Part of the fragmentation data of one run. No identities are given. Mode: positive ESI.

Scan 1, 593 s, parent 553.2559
mz | rel. int.
---: | ---:
119.0881 | 0.02
132.1003 | 0.01
151.9762 | 0.02
177.0483 | 0.01
199.1465 | 0.02
202.9392 | 0.01
216.1362 | 0.01
225.1114 | 0.01
249.1414 | 0.01
264.1339 | 0.01
266.9435 | 0.01
306.1131 | 0.01
345.2579 | 0.01
355.2012 | 0.01
360.7900 | 0.01
378.8777 | 0.01
395.2511 | 0.01
398.7245 | 0.01
411.7287 | 0.01
412.2290 | 0.01
415.0144 | 0.01
419.1226 | 0.01
419.1810 | 0.12
419.2773 | 0.01
420.1832 | 0.02
421.1901 | 0.01
421.2332 | 0.01
425.1794 | 0.01
440.3340 | 0.02
448.3917 | 0.02
450.7435 | 0.02
452.0992 | 0.01
478.0617 | 0.01
497.8329 | 0.01
500.9113 | 0.01
553.2550 | 1.00

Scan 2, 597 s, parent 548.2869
mz | rel. int.
---: | ---:
53.9730 | 0.04
62.9567 | 0.06
107.0821 | 0.06
115.0506 | 0.05
119.0824 | 1.00
120.0860 | 0.14
129.0515 | 0.07
129.1075 | 0.05
131.0777 | 0.04
133.0615 | 0.21
134.0643 | 0.07
135.0737 | 0.17
136.0812 | 0.06
145.0915 | 0.04
179.1422 | 0.05
187.1120 | 0.04
200.1124 | 0.06
207.1053 | 0.07
215.0305 | 0.04
217.1256 | 0.04
235.1429 | 0.07
235.1831 | 0.05
243.0870 | 0.05
263.1215 | 0.42
264.1248 | 0.10
298.9902 | 0.04
307.0957 | 0.05
341.1655 | 0.04
349.9670 | 0.05
358.0490 | 0.04
360.9888 | 0.04
397.1791 | 0.07
466.1514 | 0.04
531.2522 | 0.05
532.2581 | 0.06
532.3130 | 0.04

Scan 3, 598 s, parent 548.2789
mz | rel. int.
---: | ---:
47.9963 | 0.03
91.0470 | 0.06
93.0650 | 0.03
99.0353 | 0.07
107.0771 | 0.05
108.0832 | 0.03
113.0575 | 0.03
118.0832 | 0.03
119.0804 | 1.00
120.0839 | 0.07
129.0503 | 0.05
130.0497 | 0.04
133.0580 | 0.25
134.0642 | 0.07
135.0780 | 0.12
142.0821 | 0.04
167.0819 | 0.04
199.1429 | 0.03
201.8138 | 0.04
203.1055 | 0.06
237.1525 | 0.04
243.0910 | 0.06
261.0984 | 0.03
263.1172 | 0.30
264.1209 | 0.08
277.0982 | 0.03
303.8337 | 0.04
309.9378 | 0.03
313.1445 | 0.04
315.9471 | 0.03
337.1842 | 0.04
397.1833 | 0.05
398.1859 | 0.05
438.1411 | 0.03
462.2293 | 0.03
521.7994 | 0.04

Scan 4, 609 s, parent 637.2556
mz | rel. int.
---: | ---:
119.0764 | 0.06
147.1034 | 0.20
150.9993 | 0.06
162.8897 | 0.05
171.0542 | 0.05
177.0434 | 0.06
184.8820 | 0.06
197.0024 | 0.05
229.1301 | 0.06
239.0325 | 0.13
282.0483 | 0.07
284.1084 | 0.08
295.1595 | 0.05
325.2153 | 0.06
327.2020 | 0.07
335.2270 | 0.11
337.0011 | 0.41
337.9873 | 0.07
339.2035 | 0.06
339.2502 | 0.05
340.7602 | 0.05
393.0563 | 0.40
394.0610 | 0.07
425.0052 | 0.05
445.0992 | 0.05
449.1127 | 0.05
451.2217 | 0.06
453.8264 | 0.07
469.0858 | 0.08
525.1417 | 0.29
526.1441 | 0.15
559.1337 | 0.06
581.1981 | 1.00
582.2053 | 0.34
583.2056 | 0.11
637.2563 | 0.34

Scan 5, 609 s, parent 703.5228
mz | rel. int.
---: | ---:
47.9219 | 0.05
68.0722 | 0.05
98.0181 | 0.06
98.9779 | 0.05
109.0928 | 0.05
124.9826 | 0.05
132.9763 | 0.05
162.0435 | 0.06
184.0596 | 1.00
185.0687 | 0.06
244.8874 | 0.04
299.0997 | 0.05
303.1214 | 0.05
325.0576 | 0.05
326.2449 | 0.05
345.1871 | 0.05
371.1367 | 0.04
373.1844 | 0.05
378.9316 | 0.05
386.8348 | 0.05
406.3043 | 0.04
417.1373 | 0.04
448.4098 | 0.05
521.0753 | 0.04
589.4260 | 0.05
593.6223 | 0.04
632.4127 | 0.05
659.2347 | 0.41
660.2393 | 0.29
660.3215 | 0.07
661.2318 | 0.14
662.2540 | 0.07
664.2142 | 0.05
677.2433 | 0.05
680.3298 | 0.05
690.3257 | 0.06

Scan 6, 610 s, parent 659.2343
mz | rel. int.
---: | ---:
103.0521 | 0.06
165.1017 | 0.07
184.8775 | 0.08
190.1579 | 0.06
194.1060 | 0.06
221.1700 | 0.06
223.1223 | 0.06
277.1989 | 0.06
284.9936 | 0.07
286.0583 | 0.06
287.2159 | 0.05
287.8159 | 0.06
302.1325 | 0.05
311.1893 | 0.06
325.0970 | 0.07
327.2213 | 0.06
328.2009 | 0.06
340.4081 | 0.06
341.1419 | 0.07
345.2034 | 0.06
351.2605 | 0.07
358.1110 | 0.07
360.2431 | 0.08
382.0100 | 0.06
385.2999 | 0.06
392.1423 | 0.08
405.1952 | 0.05
428.0347 | 0.07
431.9628 | 0.07
471.1120 | 0.06
517.9809 | 0.06
520.7260 | 0.05
531.0366 | 0.07
567.0862 | 0.05
632.1378 | 0.06
659.2400 | 1.00

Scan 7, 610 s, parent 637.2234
mz | rel. int.
---: | ---:
147.0971 | 0.13
161.1105 | 0.03
189.1398 | 0.03
239.0151 | 0.06
336.9790 | 0.45
337.9797 | 0.05
354.9943 | 0.03
393.0343 | 0.47
394.0393 | 0.09
469.0587 | 0.09
525.1132 | 0.44
526.1136 | 0.11
581.1664 | 1.00
582.1694 | 0.41
583.1730 | 0.10
637.2210 | 0.28

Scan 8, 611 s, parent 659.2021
mz | rel. int.
---: | ---:
100.0617 | 0.02
135.0879 | 0.03
145.0871 | 0.03
160.9732 | 0.02
163.0122 | 0.02
165.8848 | 0.03
185.9684 | 0.02
189.0221 | 0.03
238.0721 | 0.02
258.0024 | 0.03
276.8223 | 0.03
277.1829 | 0.02
286.9872 | 0.03
315.2448 | 0.02
316.8738 | 0.02
327.1869 | 0.02
335.1041 | 0.03
337.9797 | 0.03
355.1288 | 0.02
356.2459 | 0.02
357.3385 | 0.02
367.1781 | 0.03
416.9996 | 0.02
513.9779 | 0.02
519.8663 | 0.02
534.2445 | 0.03
565.6250 | 0.02
577.2898 | 0.02
579.4409 | 0.02
582.1754 | 0.03
583.2124 | 0.04
617.3368 | 0.02
628.8524 | 0.03
635.0632 | 0.02
648.2444 | 0.02
659.2010 | 1.00

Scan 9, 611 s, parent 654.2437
mz | rel. int.
---: | ---:
147.1008 | 0.04
161.1091 | 0.04
177.1417 | 0.05
226.9935 | 0.05
239.0185 | 0.14
291.1167 | 0.04
313.1309 | 0.04
323.0852 | 0.04
325.0818 | 0.04
333.1263 | 0.04
336.9840 | 0.24
359.1461 | 0.05
366.9915 | 0.04
377.1707 | 0.04
393.0348 | 0.19
394.0397 | 0.04
412.2683 | 0.04
449.0871 | 0.05
469.0539 | 0.06
470.0625 | 0.05
494.1960 | 0.05
502.6538 | 0.04
510.4242 | 0.04
525.1119 | 0.23
526.1089 | 0.11
529.0840 | 0.05
530.0308 | 0.04
581.1636 | 1.00
582.1671 | 0.25
583.1766 | 0.05
637.2219 | 0.58
638.2256 | 0.30
638.3196 | 0.06
639.2294 | 0.07
640.2471 | 0.06
651.1221 | 0.04

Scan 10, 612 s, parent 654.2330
mz | rel. int.
---: | ---:
159.0511 | 0.05
174.9886 | 0.06
185.0090 | 0.06
198.9950 | 0.05
240.0078 | 0.06
295.0617 | 0.07
303.0215 | 0.06
305.2010 | 0.05
312.1404 | 0.05
331.1617 | 0.06
332.0645 | 0.05
336.9710 | 0.22
337.0082 | 0.07
346.1888 | 0.06
349.1521 | 0.08
354.1445 | 0.05
371.1880 | 0.06
372.1392 | 0.05
373.1820 | 0.06
393.0220 | 0.17
394.0318 | 0.09
398.1793 | 0.05
459.7592 | 0.06
469.0551 | 0.07
520.0911 | 0.05
525.0993 | 0.43
526.1138 | 0.07
581.1534 | 1.00
582.1545 | 0.40
583.1536 | 0.08
586.4785 | 0.08
635.9319 | 0.06
636.9749 | 0.05
637.2108 | 0.88
638.2107 | 0.41
639.2139 | 0.11

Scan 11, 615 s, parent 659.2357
mz | rel. int.
---: | ---:
103.0333 | 0.01
107.9118 | 0.01
183.0242 | 0.01
197.0262 | 0.01
204.0773 | 0.01
213.0560 | 0.01
214.1163 | 0.01
256.9789 | 0.01
259.1663 | 0.01
266.2669 | 0.01
295.1651 | 0.02
301.1961 | 0.01
313.1870 | 0.02
315.1691 | 0.01
315.8894 | 0.01
331.2033 | 0.01
341.1653 | 0.01
352.2237 | 0.01
359.2341 | 0.01
364.1560 | 0.01
370.3191 | 0.01
373.1704 | 0.02
391.1281 | 0.01
397.1308 | 0.01
401.2779 | 0.01
465.7914 | 0.01
519.2086 | 0.01
527.1487 | 0.01
584.2026 | 0.01
584.2390 | 0.01
629.2234 | 0.01
638.2509 | 0.01
639.2568 | 0.03
648.9001 | 0.01
657.3529 | 0.01
659.2338 | 1.00

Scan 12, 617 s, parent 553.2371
mz | rel. int.
---: | ---:
92.8567 | 0.07
107.0881 | 0.08
176.0596 | 0.08
181.0743 | 0.06
183.0430 | 0.06
188.0029 | 0.06
191.0981 | 0.09
218.0674 | 0.06
222.1014 | 0.06
239.2278 | 0.07
243.0615 | 0.07
252.0780 | 0.07
257.2370 | 0.08
263.1964 | 0.06
295.1910 | 0.11
297.1716 | 0.07
301.2020 | 0.26
313.1988 | 0.12
318.0017 | 0.07
321.2284 | 0.07
331.2042 | 0.12
332.2027 | 0.07
335.1927 | 0.08
346.2214 | 0.07
367.1786 | 0.07
385.1659 | 0.06
389.2886 | 0.07
392.0703 | 0.06
397.1481 | 0.06
419.1718 | 0.27
420.1649 | 0.12
420.1950 | 0.10
467.2544 | 0.06
467.5423 | 0.07
498.2457 | 0.07
553.2336 | 1.00

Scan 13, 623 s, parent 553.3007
mz | rel. int.
---: | ---:
102.9327 | 0.12
105.0409 | 0.14
133.0929 | 0.11
162.9153 | 0.13
165.0018 | 0.14
165.0299 | 0.11
166.1196 | 0.13
170.0964 | 0.14
201.1106 | 0.12
224.1256 | 0.15
234.9367 | 0.17
241.9598 | 0.13
251.2179 | 0.13
262.8593 | 0.13
269.0022 | 0.18
284.6916 | 0.13
293.0126 | 0.11
314.2426 | 0.17
317.2167 | 0.12
327.2471 | 0.12
331.2444 | 0.41
335.3008 | 0.14
339.2252 | 0.17
342.7933 | 0.11
343.3087 | 0.12
350.2520 | 0.11
351.2762 | 0.12
358.1808 | 0.11
391.0733 | 0.11
396.2598 | 0.11
397.2537 | 0.13
419.2116 | 0.44
437.2881 | 0.12
465.4240 | 0.14
511.4170 | 0.12
553.3082 | 1.00

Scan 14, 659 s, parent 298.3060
mz | rel. int.
---: | ---:
103.0501 | 0.07
111.0805 | 0.07
115.9620 | 0.07
130.1206 | 0.16
144.1382 | 0.08
144.9867 | 0.08
147.0765 | 0.08
147.1175 | 0.13
149.1316 | 0.07
156.8922 | 0.09
159.0783 | 0.10
175.1125 | 0.08
175.9843 | 0.07
192.1092 | 0.07
198.1371 | 0.07
199.1457 | 0.07
203.8802 | 0.07
204.8837 | 0.07
207.1089 | 0.07
209.0875 | 0.08
210.1869 | 0.07
210.8762 | 0.07
212.1569 | 0.09
215.8835 | 0.07
215.9200 | 0.08
230.8739 | 0.07
231.1489 | 0.07
237.2449 | 0.07
252.1749 | 0.09
256.2634 | 0.07
257.2458 | 0.15
258.2336 | 0.09
259.9070 | 0.08
287.0307 | 0.08
292.8557 | 0.07
298.3040 | 1.00

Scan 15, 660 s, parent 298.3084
mz | rel. int.
---: | ---:
102.0880 | 0.12
102.1146 | 0.12
102.8874 | 0.15
103.0811 | 0.13
107.0855 | 0.12
115.9589 | 0.11
116.1084 | 0.12
119.9545 | 0.11
121.9526 | 0.11
123.1088 | 0.11
131.0915 | 0.11
135.1207 | 0.13
144.9901 | 0.10
150.0917 | 0.10
154.9960 | 0.11
184.8815 | 0.09
185.0464 | 0.11
189.0044 | 0.24
195.8702 | 0.12
196.8619 | 0.11
199.1639 | 0.12
202.8614 | 0.12
215.1364 | 0.09
215.8856 | 0.11
222.2233 | 0.11
224.8863 | 0.10
227.8530 | 0.10
228.8864 | 0.12
239.0993 | 0.10
255.1685 | 0.10
256.2636 | 0.19
257.2464 | 0.12
277.2600 | 0.11
280.2934 | 0.11
296.2898 | 0.09
298.3072 | 1.00

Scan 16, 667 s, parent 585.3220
mz | rel. int.
---: | ---:
65.9786 | 0.09
173.1442 | 0.06
177.1297 | 0.08
183.2293 | 0.07
184.9056 | 0.08
198.1374 | 0.09
236.1431 | 0.06
236.8003 | 0.07
239.0878 | 0.07
239.1401 | 0.07
255.2240 | 0.07
257.1489 | 0.10
266.3004 | 0.07
269.1178 | 0.07
271.1690 | 0.13
272.1657 | 0.06
276.8656 | 0.07
281.1089 | 0.08
287.1570 | 0.06
287.1840 | 0.07
299.1632 | 1.00
299.2365 | 0.08
299.2950 | 0.07
300.1711 | 0.40
300.2139 | 0.09
301.2343 | 0.07
302.2032 | 0.07
317.0273 | 0.07
328.2529 | 0.06
379.9520 | 0.06
404.8394 | 0.06
410.3939 | 0.09
418.2558 | 0.09
582.3931 | 0.09
583.5858 | 0.07
585.3155 | 0.06

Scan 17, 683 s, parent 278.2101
mz | rel. int.
---: | ---:
59.8907 | 0.08
119.1099 | 0.10
131.0131 | 0.10
133.1033 | 0.13
137.0609 | 0.10
141.9917 | 0.13
148.9368 | 0.09
149.0337 | 1.00
149.9210 | 0.07
150.0371 | 0.22
155.0932 | 0.08
156.0056 | 0.08
158.1057 | 0.09
160.0890 | 0.13
174.9987 | 0.08
179.1676 | 0.09
194.0954 | 0.09
202.0262 | 0.08
202.1788 | 0.12
203.1239 | 0.09
204.0968 | 0.09
205.1176 | 0.07
212.0131 | 0.07
218.1233 | 0.13
219.0696 | 0.08
219.1314 | 0.07
221.0927 | 0.08
221.1665 | 0.08
222.1402 | 0.08
226.9000 | 0.07
233.9243 | 0.08
234.1370 | 0.08
235.1573 | 0.09
237.8659 | 0.07
262.8991 | 0.08
278.2126 | 0.08

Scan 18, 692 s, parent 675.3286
mz | rel. int.
---: | ---:
98.9978 | 0.09
104.1097 | 0.07
136.1352 | 0.08
164.1047 | 0.07
177.0237 | 0.09
178.1069 | 0.07
184.0920 | 1.00
184.1234 | 0.11
194.0258 | 0.08
210.9808 | 0.10
225.0890 | 0.07
242.9144 | 0.07
260.0292 | 0.07
291.8486 | 0.07
327.2519 | 0.09
334.3030 | 0.07
347.2304 | 0.07
349.1295 | 0.07
349.6906 | 0.08
369.2879 | 0.08
373.2253 | 0.07
374.3437 | 0.08
397.1817 | 0.08
407.1897 | 0.23
467.7599 | 0.08
480.1673 | 0.08
490.3879 | 0.07
505.1609 | 0.08
508.1633 | 0.07
516.6951 | 0.09
546.4045 | 0.08
582.2230 | 0.07
654.2067 | 0.10
655.3614 | 0.08
671.9224 | 0.08
675.3289 | 0.23

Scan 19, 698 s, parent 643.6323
mz | rel. int.
---: | ---:
121.1230 | 0.09
125.1176 | 0.08
126.1135 | 0.09
162.9331 | 0.08
233.0464 | 0.09
254.2822 | 0.10
266.3184 | 0.08
270.2061 | 0.08
270.9909 | 0.09
283.1809 | 0.08
304.2946 | 0.11
305.3011 | 0.09
313.2157 | 0.09
313.2896 | 0.11
315.2173 | 0.10
339.3318 | 0.09
339.3569 | 0.19
340.3525 | 0.09
345.2580 | 0.08
349.1742 | 0.08
354.9221 | 0.07
370.0684 | 0.08
373.3108 | 0.09
393.1881 | 0.08
398.3094 | 0.08
399.1628 | 0.08
425.0889 | 0.08
438.0811 | 0.08
500.2325 | 0.09
508.2811 | 0.08
546.6580 | 0.09
583.1770 | 0.08
599.5100 | 0.11
600.5257 | 0.08
605.3713 | 0.08
643.6320 | 1.00

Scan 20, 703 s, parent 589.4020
mz | rel. int.
---: | ---:
226.1408 | 0.04
257.2136 | 0.03
273.1677 | 0.04
273.2052 | 0.04
288.1941 | 0.22
289.1950 | 0.04
299.1919 | 0.07
300.1900 | 0.04
301.2039 | 1.00
302.2096 | 0.27
586.3746 | 0.05
587.3793 | 0.04

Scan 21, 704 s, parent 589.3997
mz | rel. int.
---: | ---:
273.1656 | 0.03
273.2041 | 0.03
288.1955 | 0.20
289.2010 | 0.04
299.1865 | 0.09
301.2043 | 1.00
302.2091 | 0.30

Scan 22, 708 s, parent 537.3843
mz | rel. int.
---: | ---:
95.0969 | 0.10
105.0878 | 0.09
119.0968 | 0.11
125.0189 | 0.08
133.0823 | 0.07
139.0747 | 0.07
143.1072 | 0.08
149.1481 | 0.09
152.0978 | 0.08
154.1000 | 0.08
156.0358 | 0.09
157.1079 | 0.07
172.9363 | 0.08
183.1462 | 0.09
185.1588 | 0.08
186.0983 | 0.09
229.9315 | 0.08
235.1332 | 0.07
236.1341 | 0.08
239.2080 | 0.10
243.2540 | 0.08
252.3113 | 0.09
264.3006 | 0.11
264.9544 | 0.08
265.3094 | 0.08
287.0206 | 0.07
309.1473 | 0.08
318.8411 | 0.08
357.0964 | 0.08
365.2491 | 0.07
389.3957 | 0.09
395.1431 | 0.13
444.4504 | 0.11
518.3845 | 0.10
535.4047 | 0.07
537.3803 | 1.00

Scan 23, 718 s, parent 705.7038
mz | rel. int.
---: | ---:
119.1098 | 0.06
121.9184 | 0.06
126.0197 | 0.07
130.0234 | 0.07
136.1439 | 0.07
137.0966 | 0.08
143.0321 | 0.08
160.0305 | 0.07
177.1222 | 0.20
183.8979 | 0.07
184.1028 | 1.00
184.1487 | 0.06
185.1067 | 0.13
248.1162 | 0.07
249.1407 | 0.07
258.2729 | 0.06
265.2197 | 0.07
269.9120 | 0.06
283.1741 | 0.06
284.8693 | 0.06
327.2884 | 0.06
328.2733 | 0.06
338.2447 | 0.06
360.2638 | 0.06
395.2836 | 0.06
406.4014 | 0.07
438.7886 | 0.08
447.3415 | 0.07
459.1364 | 0.06
470.2739 | 0.07
509.5591 | 0.08
519.6152 | 0.06
521.6064 | 0.06
566.6296 | 0.10
703.4459 | 0.07
703.6393 | 0.13

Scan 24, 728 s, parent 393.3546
mz | rel. int.
---: | ---:
100.0715 | 0.04
109.1181 | 0.05
115.9784 | 0.04
116.9997 | 0.04
121.0400 | 0.05
123.0384 | 0.04
133.1246 | 0.05
143.1106 | 0.05
147.0614 | 0.04
149.0451 | 1.00
150.0481 | 0.17
157.0044 | 0.04
158.0323 | 0.04
159.0193 | 0.04
167.0637 | 0.12
171.0193 | 0.05
173.0326 | 0.04
175.0124 | 0.05
177.0310 | 0.05
184.0323 | 0.04
185.0110 | 0.08
186.9754 | 0.04
187.0624 | 0.08
189.0302 | 0.07
221.1887 | 0.04
239.1083 | 0.05
241.1291 | 0.04
242.1983 | 0.05
296.2051 | 0.04
303.2638 | 0.04
345.3564 | 0.05
374.2845 | 0.05
375.3159 | 0.04
379.2467 | 0.04
391.2512 | 0.05
393.3556 | 0.09

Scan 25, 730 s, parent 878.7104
mz | rel. int.
---: | ---:
96.0149 | 0.13
237.2428 | 0.13
245.2549 | 0.10
247.2687 | 0.17
248.2683 | 0.15
252.2937 | 0.37
253.2883 | 0.17
254.2774 | 0.12
264.2963 | 1.00
265.3040 | 0.42
266.3164 | 0.11
268.8365 | 0.12
282.3082 | 0.31
430.0632 | 0.13
461.5374 | 0.12
478.4910 | 0.15
480.4716 | 0.10
487.3985 | 0.10
490.1981 | 0.11
501.3920 | 0.11
506.5362 | 0.37
507.5430 | 0.13
507.5526 | 0.22
518.5474 | 0.73
519.5448 | 0.27
520.5598 | 0.10
522.3325 | 0.10
536.5600 | 0.73
536.6804 | 0.10
537.5643 | 0.37
538.5629 | 0.20
549.4893 | 0.11
605.4937 | 0.11
636.3815 | 0.10
666.0662 | 0.12
860.7097 | 0.15

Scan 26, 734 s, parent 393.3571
mz | rel. int.
---: | ---:
105.0078 | 0.06
121.0503 | 0.11
121.1240 | 0.06
129.0063 | 0.07
134.0055 | 0.06
134.1436 | 0.06
141.0218 | 0.06
142.0434 | 0.05
142.0695 | 0.06
143.0236 | 0.06
143.1092 | 0.06
149.0457 | 1.00
150.0484 | 0.22
151.0539 | 0.07
158.0185 | 0.06
158.9929 | 0.07
161.0668 | 0.06
169.0655 | 0.06
172.0407 | 0.06
173.0351 | 0.09
185.0126 | 0.06
217.9178 | 0.08
227.1088 | 0.07
261.1087 | 0.06
261.1344 | 0.05
263.8398 | 0.06
278.8592 | 0.06
296.0533 | 0.05
313.2202 | 0.06
345.2074 | 0.06
349.2488 | 0.06
349.2849 | 0.09
349.3454 | 0.08
375.8579 | 0.06
391.3747 | 0.08
393.3576 | 0.11

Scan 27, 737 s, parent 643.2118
mz | rel. int.
---: | ---:
148.0379 | 0.02
163.1881 | 0.02
166.0085 | 0.02
200.0192 | 0.02
218.8969 | 0.02
235.0263 | 0.02
243.1822 | 0.02
283.2229 | 0.02
297.8374 | 0.02
309.1041 | 0.02
313.1992 | 0.02
323.1439 | 0.02
359.2137 | 0.02
375.1214 | 0.04
386.8807 | 0.02
391.2600 | 0.02
435.4169 | 0.02
441.2679 | 0.02
444.0740 | 0.02
468.9109 | 0.02
468.9626 | 0.02
474.1074 | 0.02
474.2113 | 0.02
512.1376 | 0.02
518.3109 | 0.02
525.2165 | 0.02
567.1744 | 0.02
574.3448 | 0.02
623.2044 | 0.02
629.3489 | 0.02
629.9573 | 0.02
634.4853 | 0.02
640.3164 | 0.02
640.8647 | 0.03
641.3404 | 0.02
643.2115 | 1.00

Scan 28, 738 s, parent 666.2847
mz | rel. int.
---: | ---:
151.8983 | 0.10
174.9896 | 0.09
205.0174 | 0.10
211.0288 | 0.09
213.1343 | 0.10
220.2045 | 0.15
223.0240 | 0.16
241.1640 | 0.10
244.9637 | 0.11
247.1596 | 0.10
271.1700 | 0.40
271.2138 | 0.15
272.1656 | 0.13
279.0782 | 0.13
280.0607 | 0.10
280.0840 | 0.21
281.0761 | 0.10
282.1035 | 0.09
284.7851 | 0.16
328.0431 | 0.11
335.1331 | 0.19
343.1717 | 0.09
369.1172 | 0.11
433.1002 | 0.32
433.1966 | 0.13
453.0645 | 0.15
454.0663 | 0.24
509.1241 | 0.58
510.1304 | 0.21
527.1406 | 0.09
553.1465 | 0.09
565.1734 | 0.13
566.1737 | 0.19
621.2307 | 1.00
622.2339 | 0.41
647.2863 | 0.10

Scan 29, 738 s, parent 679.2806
mz | rel. int.
---: | ---:
157.0938 | 0.19
179.2146 | 0.17
184.0503 | 0.56
185.0557 | 0.16
213.1331 | 0.24
223.0237 | 0.39
231.8579 | 0.15
241.0314 | 0.22
241.1685 | 0.23
256.0439 | 0.17
271.1700 | 0.42
271.7312 | 0.16
279.0767 | 0.56
279.1187 | 0.27
280.0789 | 0.34
285.0556 | 0.17
318.1042 | 0.16
331.1356 | 0.16
334.1372 | 0.16
335.1277 | 0.59
336.1348 | 0.20
351.1990 | 0.19
414.3027 | 0.16
433.1055 | 0.22
453.0641 | 0.35
509.1210 | 1.00
510.1231 | 0.23
511.1070 | 0.15
565.1815 | 0.70
566.1831 | 0.29
593.0388 | 0.16
612.4552 | 0.18
621.2308 | 0.77
622.2316 | 0.29
624.2233 | 0.15
643.2078 | 0.52

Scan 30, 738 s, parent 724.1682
mz | rel. int.
---: | ---:
101.0601 | 0.36
102.0764 | 0.10
138.0455 | 0.09
184.0491 | 0.29
185.0759 | 0.09
190.8813 | 0.11
200.8381 | 0.19
207.1059 | 0.09
241.1704 | 0.09
242.8259 | 0.11
265.2080 | 0.09
279.1898 | 0.12
302.0888 | 0.09
316.1009 | 0.10
335.0388 | 0.12
335.0815 | 0.09
343.1717 | 0.09
346.8822 | 0.11
401.0275 | 0.10
413.2169 | 0.09
414.2048 | 0.09
431.8903 | 0.10
526.6478 | 0.09
549.1538 | 0.09
565.1691 | 0.09
626.1915 | 0.09
667.1167 | 0.21
667.4410 | 0.12
668.1373 | 0.17
668.4186 | 0.09
683.1417 | 1.00
683.2831 | 0.09
684.1541 | 0.37
684.2540 | 0.09
685.1476 | 0.26
686.1442 | 0.20

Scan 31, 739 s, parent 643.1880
mz | rel. int.
---: | ---:
138.0310 | 0.02
211.0412 | 0.01
225.0153 | 0.01
235.0067 | 0.02
239.0653 | 0.01
261.0713 | 0.02
280.0603 | 0.02
309.0758 | 0.02
323.1033 | 0.01
327.1747 | 0.01
335.0737 | 0.01
335.1174 | 0.02
339.1721 | 0.01
339.2855 | 0.02
364.1067 | 0.02
369.7798 | 0.02
375.1027 | 0.02
393.1185 | 0.02
428.9425 | 0.02
432.8704 | 0.01
462.8831 | 0.01
473.0950 | 0.01
479.7152 | 0.01
486.3069 | 0.01
499.2033 | 0.02
510.1069 | 0.01
511.1098 | 0.02
512.0956 | 0.01
532.0840 | 0.01
534.2824 | 0.01
596.6089 | 0.02
630.0139 | 0.01
637.1331 | 0.01
640.9870 | 0.02
641.3117 | 0.01
643.1898 | 1.00

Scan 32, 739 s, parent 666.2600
mz | rel. int.
---: | ---:
143.0664 | 0.12
147.0980 | 0.12
158.0560 | 0.11
186.9993 | 0.11
193.0025 | 0.12
214.1312 | 0.11
215.1041 | 0.23
216.1070 | 0.14
223.0157 | 0.12
224.0176 | 0.18
239.0098 | 0.11
264.2228 | 0.11
271.1691 | 0.18
271.7506 | 0.11
272.1615 | 0.20
280.0685 | 0.14
297.0790 | 0.11
306.1191 | 0.11
335.1173 | 0.18
336.1917 | 0.13
369.6956 | 0.13
369.9212 | 0.11
377.0204 | 0.21
393.2256 | 0.11
433.0897 | 0.19
453.0481 | 0.14
509.0933 | 0.49
510.1005 | 0.31
565.1563 | 0.18
566.1567 | 0.12
621.2101 | 1.00
622.1300 | 0.17
622.2114 | 0.67
623.2164 | 0.19
646.5012 | 0.13
663.3762 | 0.14

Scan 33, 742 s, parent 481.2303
mz | rel. int.
---: | ---:
111.0692 | 0.10
162.8864 | 0.08
163.1288 | 0.09
172.9916 | 0.09
178.9584 | 0.11
184.8668 | 0.10
186.9917 | 0.09
188.9838 | 0.08
197.1083 | 0.14
207.8952 | 0.09
226.1513 | 0.11
237.0125 | 0.08
238.0480 | 0.11
254.8931 | 0.09
259.0576 | 0.12
268.2067 | 0.09
295.1023 | 0.09
300.9149 | 0.10
316.8041 | 0.08
319.9606 | 0.09
327.2583 | 0.12
336.1418 | 0.13
338.0211 | 0.10
362.7558 | 0.09
368.1896 | 0.10
368.8535 | 0.11
371.0479 | 0.11
379.1164 | 0.09
381.2286 | 0.10
401.2224 | 0.11
432.2416 | 0.11
433.2422 | 0.09
437.0111 | 0.09
437.2189 | 0.09
479.2514 | 0.10
481.2267 | 1.00

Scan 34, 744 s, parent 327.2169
mz | rel. int.
---: | ---:
77.9034 | 0.07
82.0036 | 0.08
87.0321 | 0.06
95.0821 | 0.07
97.0968 | 0.10
98.9566 | 0.13
109.0571 | 0.07
115.9620 | 0.07
121.0943 | 0.06
126.9647 | 0.07
149.1299 | 0.14
163.1365 | 0.08
165.1060 | 0.07
166.0948 | 0.10
169.9830 | 0.06
181.1194 | 0.07
186.2206 | 0.08
187.1966 | 0.07
210.8770 | 0.10
212.8629 | 0.06
217.8779 | 0.07
218.8690 | 0.08
222.8565 | 0.10
224.9032 | 0.08
233.8913 | 0.09
235.8889 | 0.08
238.1525 | 0.08
243.8772 | 0.09
251.9070 | 0.08
270.2760 | 0.07
284.2906 | 0.11
285.2794 | 0.07
285.3102 | 0.09
309.2431 | 0.07
325.2008 | 0.10
327.2165 | 1.00

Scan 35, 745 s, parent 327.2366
mz | rel. int.
---: | ---:
117.9851 | 0.11
124.0861 | 0.08
130.0461 | 0.09
130.1254 | 0.10
142.9956 | 0.12
149.1376 | 0.08
152.9911 | 0.09
153.0870 | 0.08
153.1337 | 0.09
153.1632 | 0.08
158.9865 | 0.10
175.0033 | 0.08
177.1821 | 0.08
192.8809 | 0.11
194.8795 | 0.15
208.2023 | 0.09
210.8968 | 0.09
212.8766 | 0.09
213.1185 | 0.08
215.8926 | 0.18
217.8887 | 0.08
228.1031 | 0.09
230.1703 | 0.10
230.8694 | 0.13
233.9022 | 0.24
234.9149 | 0.11
238.8823 | 0.08
243.8948 | 0.17
246.8778 | 0.09
256.8920 | 0.09
284.3066 | 0.12
285.1753 | 0.09
288.1141 | 0.08
308.2316 | 0.08
325.2166 | 0.33
327.2365 | 1.00

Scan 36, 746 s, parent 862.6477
mz | rel. int.
---: | ---:
252.2731 | 0.07
264.2741 | 1.00
265.2765 | 0.19
266.2852 | 0.05
282.2849 | 0.16
502.5082 | 0.15
503.5152 | 0.06
504.5234 | 0.04
520.5190 | 0.63
521.5233 | 0.19
522.5262 | 0.05
844.6276 | 0.06
845.6370 | 0.05
846.6345 | 0.04

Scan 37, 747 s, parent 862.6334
mz | rel. int.
---: | ---:
252.2694 | 0.10
253.2773 | 0.03
264.2704 | 1.00
265.2739 | 0.20
282.2801 | 0.17
490.4956 | 0.03
502.5009 | 0.15
503.5024 | 0.03
504.5147 | 0.03
520.5125 | 0.46
521.5142 | 0.12
522.5235 | 0.03
844.6243 | 0.10
845.6239 | 0.06

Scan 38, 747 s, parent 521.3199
mz | rel. int.
---: | ---:
121.9610 | 0.08
142.9981 | 0.07
182.0759 | 0.07
190.9030 | 0.08
224.0706 | 0.07
233.0101 | 0.08
233.0314 | 0.08
235.0553 | 0.07
235.9719 | 0.08
244.9132 | 0.08
249.8184 | 0.09
264.9561 | 0.09
265.1009 | 0.07
269.9550 | 0.07
272.9385 | 0.08
289.9472 | 0.07
294.9987 | 0.08
313.0756 | 0.07
314.0189 | 0.07
325.0120 | 0.08
327.2304 | 0.07
347.1855 | 0.14
391.0605 | 0.07
401.1486 | 0.07
405.0917 | 0.08
429.9836 | 0.07
430.0331 | 0.07
440.1248 | 0.07
458.0606 | 0.07
459.8044 | 0.07
461.3074 | 0.08
481.2869 | 0.17
482.2829 | 0.08
518.3890 | 0.07
519.3171 | 0.08
521.3194 | 1.00

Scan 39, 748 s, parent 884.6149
mz | rel. int.
---: | ---:
116.0716 | 0.04
162.9053 | 0.03
245.2275 | 0.04
255.0611 | 0.04
284.8117 | 0.03
287.9738 | 0.05
288.8718 | 0.05
293.2091 | 0.05
327.2448 | 0.03
341.1546 | 0.03
351.2634 | 0.04
419.2598 | 0.04
493.1290 | 0.04
513.3640 | 0.04
547.6332 | 0.03
560.5190 | 0.04
562.1909 | 0.04
607.2327 | 0.05
645.5176 | 0.03
651.2118 | 0.04
660.3132 | 0.03
673.9269 | 0.04
674.2024 | 0.03
680.6384 | 0.04
717.6051 | 0.03
722.5284 | 0.03
722.5818 | 0.04
723.5386 | 0.03
723.5814 | 0.03
764.3882 | 0.03
769.5244 | 0.03
774.7275 | 0.03
780.7922 | 0.04
839.4075 | 0.03
882.5423 | 0.03
884.6134 | 1.00

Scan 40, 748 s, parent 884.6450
mz | rel. int.
---: | ---:
54.9905 | 0.03
98.0627 | 0.05
153.0799 | 0.03
184.0697 | 0.04
262.0633 | 0.03
264.2869 | 0.04
282.2807 | 0.04
317.1264 | 0.02
328.2310 | 0.03
343.2253 | 0.03
361.0769 | 0.03
365.1298 | 0.03
379.1373 | 0.03
383.2006 | 0.03
385.2072 | 0.03
399.1421 | 0.03
413.2760 | 0.02
472.3098 | 0.04
533.9778 | 0.03
535.2233 | 0.02
538.3643 | 0.03
558.3563 | 0.03
613.3054 | 0.03
623.4636 | 0.03
673.7503 | 0.03
717.3896 | 0.03
722.5732 | 0.02
724.5900 | 0.03
747.8193 | 0.02
817.8237 | 0.04
825.8074 | 0.03
850.0837 | 0.02
872.6024 | 0.03
880.6361 | 0.02
882.3477 | 0.03
884.6467 | 1.00

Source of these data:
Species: Homo sapiens
Instrument: maXis
Preparation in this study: C18 reversed-phase LC-MS/MS, positive polarity, maXis instrument.
Material: stool
Clinical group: inflammatory bowel disease
Method: C18 LC-MS/MS, positive mode, maXis
Data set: IBD Biobank Stool Samples - C18-LC-MS/MS Positive Polarity
